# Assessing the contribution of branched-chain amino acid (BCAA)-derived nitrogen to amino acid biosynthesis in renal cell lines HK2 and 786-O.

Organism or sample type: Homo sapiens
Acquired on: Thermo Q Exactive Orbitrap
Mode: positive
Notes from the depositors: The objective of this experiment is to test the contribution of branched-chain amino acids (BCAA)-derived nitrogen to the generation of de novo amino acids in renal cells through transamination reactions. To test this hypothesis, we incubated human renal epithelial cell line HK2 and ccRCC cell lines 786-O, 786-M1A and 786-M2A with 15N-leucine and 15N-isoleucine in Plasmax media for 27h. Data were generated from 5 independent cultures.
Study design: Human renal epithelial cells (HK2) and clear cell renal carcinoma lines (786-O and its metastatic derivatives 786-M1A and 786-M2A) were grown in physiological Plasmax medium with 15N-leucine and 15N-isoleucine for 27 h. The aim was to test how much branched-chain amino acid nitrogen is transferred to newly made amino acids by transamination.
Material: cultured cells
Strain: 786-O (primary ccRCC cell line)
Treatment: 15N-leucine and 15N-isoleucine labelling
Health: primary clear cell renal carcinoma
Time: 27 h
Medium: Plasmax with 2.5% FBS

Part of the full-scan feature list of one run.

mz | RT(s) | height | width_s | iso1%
387.081 | 583 | 4.2e5 | 5 | -
371.231 | 585 | 9.6e5 | 15 | -
296.199 | 585 | 6.3e5 | 15 | -
316.233 | 585 | 6.0e5 | 19 | -
391.283 | 585 | 4.7e5 | 20 | -
143.154 | 585 | 4.1e5 | 19 | -
258.079 | 585 | 3.6e5 | 9 | -
205.118 | 585 | 3.0e5 | 16 | -
394.352 | 585 | 3.0e5 | 6 | -
241.165 | 585 | 2.8e5 | 11 | -
239.148 | 585 | 2.5e5 | 20 | -
385.085 | 586 | 3.3e6 | 16 | -
291.275 | 586 | 4.5e5 | 13 | -
258.057 | 586 | 4.2e5 | 18 | -
482.403 | 586 | 4.0e5 | 4 | -
117.066 | 586 | 3.9e5 | 18 | -
666.089 | 586 | 3.3e5 | 15 | -
98.984 | 587 | 7.4e5 | 11 | -
142.159 | 587 | 4.6e5 | 26 | -
363.259 | 587 | 4.1e5 | 16 | -
129.102 | 587 | 3.5e5 | 5 | -
255.046 | 587 | 3.1e5 | 10 | -
526.430 | 587 | 3.0e5 | 8 | -
403.130 | 588 | 1.0e6 | 8 | -
405.128 | 588 | 7.7e5 | 9 | -
305.281 | 588 | 6.2e5 | 16 | -
157.073 | 588 | 3.7e5 | 18 | -
224.112 | 588 | 3.1e5 | 16 | -
332.184 | 588 | 2.8e5 | 13 | -
290.207 | 588 | 2.5e5 | 4 | -
178.058 | 590 | 1.1e6 | 28 | -
111.117 | 590 | 1.1e6 | 66 | -
347.155 | 590 | 7.6e5 | 14 | -
251.123 | 590 | 6.5e5 | 8 | -
315.158 | 590 | 4.6e5 | 14 | -
200.172 | 590 | 3.9e5 | 23 | -
202.201 | 590 | 2.9e5 | 11 | -
311.174 | 590 | 2.4e5 | 8 | -
168.136 | 591 | 2.2e6 | 9 | -
100.075 | 591 | 1.8e6 | 10 | -
349.117 | 591 | 9.8e5 | 39 | -
98.984 | 591 | 6.9e5 | 8 | -
284.133 | 591 | 3.6e5 | 21 | -
319.270 | 591 | 3.6e5 | 10 | -
99.055 | 591 | 2.8e5 | 25 | -
270.147 | 592 | 4.6e5 | 16 | -
131.118 | 592 | 4.4e5 | 20 | -
83.060 | 593 | 2.0e6 | 23 | -
128.953 | 593 | 7.3e5 | 36 | -
276.195 | 593 | 3.5e5 | 15 | -
350.114 | 593 | 2.9e5 | 8 | -
194.140 | 595 | 9.7e5 | 23 | 19
227.074 | 595 | 3.1e5 | 11 | -
214.163 | 595 | 2.7e5 | 8 | -
236.112 | 595 | 2.7e5 | 21 | -
246.253 | 595 | 2.4e5 | 23 | -
210.133 | 596 | 1.8e6 | 10 | -
162.112 | 596 | 1.6e6 | 5 | -
403.130 | 596 | 1.2e6 | 5 | -
114.128 | 596 | 1.1e6 | 26 | -
166.107 | 596 | 1.0e6 | 21 | -
405.127 | 596 | 1.0e6 | 5 | -
129.102 | 596 | 6.7e5 | 16 | -
217.129 | 596 | 4.3e5 | 14 | -
262.248 | 596 | 3.0e5 | 16 | -
325.196 | 596 | 3.0e5 | 8 | -
158.081 | 596 | 2.9e5 | 8 | -
261.186 | 596 | 2.5e5 | 20 | -
115.094 | 596 | 2.4e5 | 19 | -
176.147 | 596 | 2.4e5 | 18 | -
123.084 | 597 | 8.5e5 | 51 | -
389.274 | 597 | 3.2e5 | 15 | -
178.107 | 597 | 2.8e5 | 18 | -
169.058 | 598 | 3.3e6 | 6 | -
84.044 | 598 | 2.1e6 | 24 | -
139.017 | 598 | 1.1e6 | 14 | -
252.107 | 598 | 3.6e5 | 9 | -
195.122 | 598 | 3.5e5 | 25 | -
109.597 | 598 | 3.3e5 | 9 | -
189.123 | 598 | 3.1e5 | 41 | -
131.053 | 600 | 3.4e6 | 6 | -
258.180 | 600 | 3.8e5 | 29 | -
302.254 | 600 | 3.7e5 | 14 | -
425.259 | 600 | 2.9e5 | 11 | -
146.141 | 600 | 2.4e5 | 11 | -
167.644 | 601 | 3.4e6 | 14 | 17
100.075 | 601 | 2.7e6 | 10 | -
100.112 | 601 | 2.6e6 | 92 | -
334.280 | 601 | 2.4e6 | 15 | 17
399.262 | 601 | 1.0e6 | 18 | -
173.128 | 601 | 7.6e5 | 25 | -
420.129 | 601 | 4.1e5 | 18 | -
235.178 | 601 | 2.7e5 | 26 | -
183.112 | 601 | 2.6e5 | 16 | -
101.071 | 602 | 2.6e6 | 193 | -
175.144 | 602 | 2.0e6 | 29 | -
421.122 | 602 | 1.3e6 | 23 | 25
233.914 | 602 | 1.1e6 | 54 | -
148.073 | 602 | 8.6e5 | 15 | -
232.201 | 602 | 8.6e5 | 19 | -
276.191 | 602 | 5.6e5 | 16 | -
151.047 | 602 | 5.6e5 | 14 | -
130.055 | 602 | 5.2e5 | 14 | -
130.044 | 602 | 4.7e5 | 5 | -
130.054 | 602 | 3.8e5 | 18 | -
86.096 | 602 | 3.4e5 | 9 | -
155.117 | 602 | 3.1e5 | 40 | -
358.163 | 602 | 2.8e5 | 11 | -
448.142 | 602 | 2.6e5 | 13 | -
118.602 | 602 | 2.5e5 | 20 | -
84.044 | 604 | 3.3e6 | 15 | 3
286.175 | 604 | 1.3e6 | 41 | -
98.984 | 604 | 7.2e5 | 5 | -
149.080 | 604 | 6.9e5 | 16 | -
191.040 | 604 | 6.4e5 | 14 | -
233.173 | 604 | 6.2e5 | 25 | -
218.194 | 604 | 5.9e5 | 21 | -
333.285 | 604 | 5.4e5 | 16 | -
218.200 | 604 | 4.2e5 | 15 | -
273.680 | 604 | 3.8e5 | 18 | -
152.032 | 604 | 3.1e5 | 13 | -
100.075 | 605 | 2.7e6 | 16 | 9
419.125 | 605 | 2.3e6 | 20 | -
232.165 | 605 | 5.0e5 | 24 | -
200.176 | 606 | 1.6e6 | 18 | 12
219.183 | 606 | 1.4e6 | 19 | -
103.094 | 606 | 5.7e5 | 45 | -
210.160 | 606 | 3.6e5 | 24 | -
213.159 | 607 | 2.6e6 | 24 | 13
336.268 | 607 | 2.0e6 | 25 | -
147.070 | 607 | 6.9e5 | 11 | -
131.047 | 607 | 4.4e5 | 14 | -
145.097 | 607 | 3.5e5 | 15 | -
81.045 | 607 | 2.6e5 | 14 | -
114.091 | 609 | 2.8e6 | 16 | -
133.060 | 609 | 1.7e6 | 15 | 4
117.102 | 609 | 1.4e6 | 26 | -
161.092 | 609 | 6.4e5 | 15 | -
129.138 | 609 | 5.9e5 | 39 | -
126.091 | 609 | 4.3e5 | 18 | -
155.042 | 609 | 3.2e5 | 18 | -
218.221 | 609 | 3.2e5 | 15 | -
391.291 | 609 | 3.2e5 | 10 | -
292.095 | 609 | 2.8e5 | 9 | -
335.284 | 609 | 2.7e5 | 8 | -
162.076 | 609 | 2.7e5 | 15 | -
225.144 | 610 | 1.3e6 | 25 | 13
160.108 | 610 | 1.1e6 | 14 | -
216.145 | 610 | 7.6e5 | 16 | -
98.984 | 610 | 6.1e5 | 5 | -
132.102 | 610 | 6.1e5 | 16 | -
292.222 | 610 | 5.2e5 | 15 | -
423.119 | 610 | 2.7e5 | 10 | -
148.082 | 610 | 2.4e5 | 9 | -
86.060 | 611 | 1.0e6 | 14 | -
86.096 | 611 | 4.4e5 | 9 | -
270.180 | 611 | 3.0e5 | 15 | -
251.069 | 611 | 2.7e5 | 13 | -
558.181 | 612 | 5.6e5 | 18 | 25
578.195 | 612 | 2.7e5 | 19 | -
360.149 | 614 | 3.3e6 | 14 | -
124.087 | 614 | 1.5e6 | 6 | -
298.100 | 614 | 8.8e5 | 14 | 14
622.207 | 614 | 6.6e5 | 11 | 27
168.638 | 614 | 5.5e5 | 5 | -
387.086 | 614 | 3.0e5 | 10 | -
204.086 | 614 | 2.6e5 | 15 | -
116.070 | 615 | 1.2e6 | 5 | -
162.112 | 615 | 1.1e6 | 5 | -
325.112 | 615 | 4.0e5 | 15 | -
367.109 | 615 | 2.4e5 | 15 | -
87.044 | 616 | 1.1e6 | 8 | -
405.209 | 616 | 5.5e5 | 20 | -
179.055 | 616 | 2.9e5 | 14 | -
246.199 | 616 | 2.6e5 | 8 | -
172.096 | 616 | 2.6e5 | 15 | -
361.153 | 617 | 4.7e5 | 13 | -
173.092 | 617 | 2.8e5 | 20 | -
83.060 | 619 | 2.0e6 | 39 | -
86.060 | 619 | 1.6e6 | 8 | -
190.118 | 619 | 1.2e6 | 19 | -
196.081 | 619 | 1.1e6 | 18 | -
88.075 | 619 | 8.2e5 | 45 | -
86.096 | 619 | 6.5e5 | 8 | -
201.037 | 619 | 5.1e5 | 14 | -
260.232 | 619 | 4.3e5 | 19 | -
204.207 | 619 | 4.0e5 | 19 | -
332.005 | 619 | 2.9e5 | 25 | -
186.160 | 620 | 1.9e6 | 19 | 10
124.087 | 620 | 1.4e6 | 29 | 9
111.066 | 620 | 1.4e6 | 53 | -
124.110 | 620 | 7.4e5 | 14 | -
203.154 | 620 | 2.8e5 | 20 | -
139.018 | 621 | 1.2e6 | 20 | -
117.102 | 621 | 1.2e6 | 19 | -
87.044 | 621 | 1.2e6 | 10 | -
172.116 | 621 | 8.1e5 | 170 | -
130.159 | 621 | 5.3e5 | 166 | -
105.067 | 621 | 3.4e5 | 13 | -
151.096 | 621 | 3.2e5 | 29 | -
128.070 | 621 | 2.5e5 | 25 | -
137.610 | 622 | 2.4e6 | 39 | -
100.075 | 622 | 2.2e6 | 16 | -
217.178 | 622 | 1.8e6 | 16 | -
276.195 | 622 | 4.6e5 | 20 | -
110.604 | 622 | 4.1e5 | 16 | -
212.083 | 622 | 3.3e5 | 6 | -
220.081 | 622 | 2.7e5 | 12 | -
164.091 | 622 | 2.6e5 | 26 | -
210.662 | 622 | 2.6e5 | 12 | -
373.244 | 622 | 2.4e5 | 24 | -
159.149 | 624 | 1.8e6 | 15 | 11
366.108 | 624 | 1.2e6 | 19 | -
203.139 | 624 | 1.1e6 | 17 | 13
129.612 | 624 | 9.7e5 | 15 | -
445.164 | 624 | 5.6e5 | 7 | -
138.111 | 624 | 5.0e5 | 21 | -
381.078 | 624 | 4.3e5 | 19 | -
139.099 | 624 | 4.0e5 | 12 | -
90.091 | 624 | 3.9e5 | 25 | -
452.343 | 624 | 3.8e5 | 16 | -
160.138 | 625 | 2.5e6 | 15 | 15
381.270 | 625 | 1.2e6 | 15 | 17
315.158 | 625 | 1.0e6 | 14 | 17
216.066 | 625 | 8.8e5 | 30 | -
363.259 | 625 | 4.3e5 | 12 | -
386.165 | 625 | 3.9e5 | 10 | -
436.348 | 625 | 3.8e5 | 14 | -
333.168 | 626 | 1.9e6 | 11 | 14
105.074 | 626 | 7.4e5 | 30 | -
261.120 | 626 | 6.5e5 | 11 | -
152.107 | 626 | 5.3e5 | 19 | -
262.175 | 626 | 4.5e5 | 15 | -
157.073 | 626 | 2.9e5 | 7 | -
132.065 | 626 | 2.8e5 | 9 | -
220.201 | 626 | 2.7e5 | 16 | -
158.639 | 626 | 2.4e5 | 19 | -
170.057 | 627 | 1.6e6 | 44 | -
101.060 | 627 | 6.4e5 | 15 | -
286.150 | 627 | 5.3e5 | 16 | -
348.070 | 627 | 4.6e5 | 14 | -
306.075 | 627 | 4.2e5 | 14 | -
185.128 | 627 | 3.3e5 | 16 | -
304.161 | 627 | 3.0e5 | 11 | -
218.678 | 627 | 2.9e5 | 14 | -
162.021 | 627 | 2.8e5 | 15 | -
274.150 | 627 | 2.5e5 | 9 | -
118.086 | 629 | 2.3e6 | 14 | -
519.178 | 629 | 2.2e6 | 14 | 36
179.048 | 629 | 1.6e6 | 15 | -
85.041 | 629 | 1.5e6 | 5 | -
541.160 | 629 | 8.1e5 | 10 | 44
233.059 | 629 | 7.7e5 | 10 | -
160.096 | 629 | 7.0e5 | 23 | -
76.039 | 629 | 6.9e5 | 12 | -
107.083 | 629 | 5.9e5 | 11 | -
212.126 | 629 | 4.0e5 | 10 | -
264.191 | 629 | 3.9e5 | 12 | -
308.145 | 629 | 3.6e5 | 9 | -
101.107 | 630 | 1.5e6 | 19 | -
148.053 | 630 | 1.5e6 | 6 | -
242.186 | 630 | 1.4e6 | 19 | 13
352.054 | 630 | 7.2e5 | 17 | -
180.086 | 630 | 6.0e5 | 84 | -
212.084 | 630 | 5.7e5 | 6 | -
615.173 | 630 | 4.4e5 | 10 | -
76.020 | 630 | 3.8e5 | 10 | -
341.221 | 630 | 3.5e5 | 10 | -
659.137 | 630 | 3.0e5 | 9 | -
245.059 | 630 | 2.6e5 | 13 | -
375.259 | 630 | 2.6e5 | 26 | -
106.050 | 631 | 3.3e6 | 14 | -
231.181 | 631 | 1.9e6 | 20 | -
346.046 | 631 | 1.3e6 | 13 | -
148.040 | 631 | 1.1e6 | 9 | -
228.170 | 631 | 9.3e5 | 67 | -
190.071 | 631 | 6.8e5 | 16 | -
233.112 | 631 | 5.1e5 | 16 | -
616.172 | 631 | 4.8e5 | 7 | -
637.155 | 631 | 4.4e5 | 9 | -
638.154 | 631 | 3.9e5 | 10 | -
125.071 | 631 | 3.5e5 | 6 | -
332.185 | 631 | 3.4e5 | 27 | -
374.036 | 631 | 3.1e5 | 20 | -
212.065 | 631 | 3.0e5 | 16 | -
407.285 | 631 | 3.0e5 | 14 | -
148.053 | 632 | 2.3e6 | 7 | -
195.087 | 632 | 8.3e5 | 45 | -
182.649 | 632 | 5.6e5 | 18 | -
217.081 | 632 | 5.0e5 | 15 | -
213.094 | 632 | 4.8e5 | 33 | -
347.043 | 632 | 3.5e5 | 11 | -
77.021 | 632 | 2.8e5 | 11 | -
234.056 | 632 | 2.5e5 | 7 | -
148.065 | 633 | 1.8e6 | 15 | -
148.110 | 633 | 7.2e5 | 9 | -
130.055 | 633 | 6.0e5 | 10 | -
130.064 | 633 | 3.5e5 | 6 | -
268.060 | 633 | 3.4e5 | 10 | -
148.066 | 635 | 2.8e6 | 15 | 10
148.010 | 635 | 9.0e5 | 9 | -
148.044 | 635 | 6.5e5 | 8 | -
367.120 | 635 | 5.6e5 | 13 | -
212.105 | 635 | 5.5e5 | 9 | -
149.075 | 635 | 4.2e5 | 6 | -
550.159 | 635 | 3.4e5 | 8 | -
386.191 | 635 | 3.0e5 | 15 | -
172.073 | 636 | 2.0e6 | 16 | -
172.060 | 636 | 5.4e5 | 15 | -
168.149 | 636 | 2.6e5 | 18 | -
230.149 | 637 | 1.1e6 | 27 | -
192.024 | 637 | 9.1e5 | 19 | -
189.087 | 637 | 5.4e5 | 14 | -
194.117 | 637 | 4.8e5 | 42 | -
227.033 | 637 | 3.6e5 | 14 | -
252.107 | 637 | 3.3e5 | 11 | -
230.186 | 637 | 2.9e5 | 16 | -
315.202 | 637 | 2.4e5 | 14 | -
85.041 | 639 | 2.8e6 | 11 | -
130.035 | 639 | 3.8e5 | 6 | -
171.039 | 639 | 3.6e5 | 5 | -
139.018 | 640 | 1.0e6 | 8 | -
170.042 | 640 | 9.0e5 | 15 | -
148.108 | 640 | 7.5e5 | 14 | -
276.191 | 640 | 3.9e5 | 10 | -
191.164 | 640 | 3.2e5 | 38 | -
186.123 | 640 | 2.9e5 | 15 | -
167.079 | 640 | 2.6e5 | 11 | -
148.055 | 641 | 2.0e6 | 9 | -
387.226 | 641 | 1.7e6 | 14 | 21
148.079 | 641 | 1.5e6 | 10 | 9
359.147 | 641 | 1.2e6 | 19 | -
148.046 | 641 | 6.3e5 | 8 | -
266.123 | 641 | 4.9e5 | 13 | -
148.074 | 641 | 4.8e5 | 14 | -
130.065 | 641 | 3.9e5 | 8 | -
148.009 | 641 | 3.7e5 | 5 | -
367.273 | 641 | 3.6e5 | 25 | -
85.028 | 641 | 3.3e5 | 11 | -
118.061 | 641 | 3.3e5 | 11 | -
361.058 | 641 | 2.6e5 | 6 | -
281.133 | 641 | 2.4e5 | 18 | -
175.641 | 642 | 2.7e6 | 14 | 15
203.113 | 642 | 2.5e6 | 14 | 8
407.231 | 642 | 2.2e6 | 13 | 20
175.144 | 642 | 2.2e6 | 14 | 10
143.118 | 642 | 1.1e6 | 18 | -
145.115 | 642 | 1.1e6 | 17 | -
542.067 | 642 | 8.3e5 | 12 | 38
136.062 | 642 | 7.8e5 | 18 | -
247.653 | 642 | 7.1e5 | 14 | -
272.160 | 642 | 6.8e5 | 18 | -
98.984 | 642 | 6.7e5 | 34 | -
228.053 | 642 | 6.1e5 | 10 | -
686.097 | 642 | 5.7e5 | 14 | 43
329.145 | 642 | 5.0e5 | 13 | -
428.035 | 642 | 4.1e5 | 12 | -
338.173 | 642 | 3.6e5 | 9 | -
193.021 | 642 | 2.8e5 | 19 | -
253.189 | 642 | 2.6e5 | 19 | -
202.155 | 644 | 3.2e6 | 18 | -
289.223 | 644 | 3.2e6 | 14 | 14
238.044 | 644 | 2.5e6 | 13 | -
350.275 | 644 | 2.0e6 | 14 | 18
260.196 | 644 | 1.6e6 | 17 | -
115.086 | 644 | 1.1e6 | 17 | -
321.249 | 644 | 7.2e5 | 13 | -
153.131 | 644 | 4.7e5 | 8 | -
188.139 | 644 | 4.2e5 | 31 | -
256.201 | 644 | 3.3e5 | 20 | -
254.018 | 644 | 2.6e5 | 10 | -
178.143 | 644 | 2.5e5 | 15 | -
220.165 | 645 | 1.6e6 | 14 | 8
290.207 | 645 | 1.1e6 | 17 | 17
427.150 | 645 | 8.8e5 | 11 | -
198.052 | 645 | 8.2e5 | 11 | -
212.086 | 645 | 4.8e5 | 23 | -
178.133 | 645 | 3.4e5 | 20 | -
125.107 | 645 | 2.8e5 | 28 | -
184.140 | 645 | 2.8e5 | 16 | -
320.036 | 645 | 2.7e5 | 10 | -
227.113 | 646 | 1.8e6 | 10 | 9
361.182 | 646 | 1.4e6 | 12 | -
473.118 | 646 | 1.0e6 | 13 | 23
232.201 | 646 | 9.9e5 | 23 | -
272.171 | 646 | 8.7e5 | 15 | -
175.107 | 646 | 7.2e5 | 13 | -
449.132 | 646 | 6.3e5 | 10 | -
161.128 | 646 | 4.7e5 | 15 | -
162.112 | 646 | 4.4e5 | 9 | -
219.133 | 646 | 3.4e5 | 12 | -
248.160 | 646 | 3.3e5 | 10 | -
199.144 | 646 | 2.8e5 | 14 | -
344.065 | 646 | 2.5e5 | 10 | -
333.168 | 647 | 1.7e6 | 24 | 13
153.133 | 647 | 6.2e5 | 13 | -
262.212 | 647 | 5.4e5 | 22 | -
280.091 | 647 | 3.7e5 | 14 | -
203.158 | 647 | 3.4e5 | 15 | -
260.026 | 647 | 3.2e5 | 13 | -
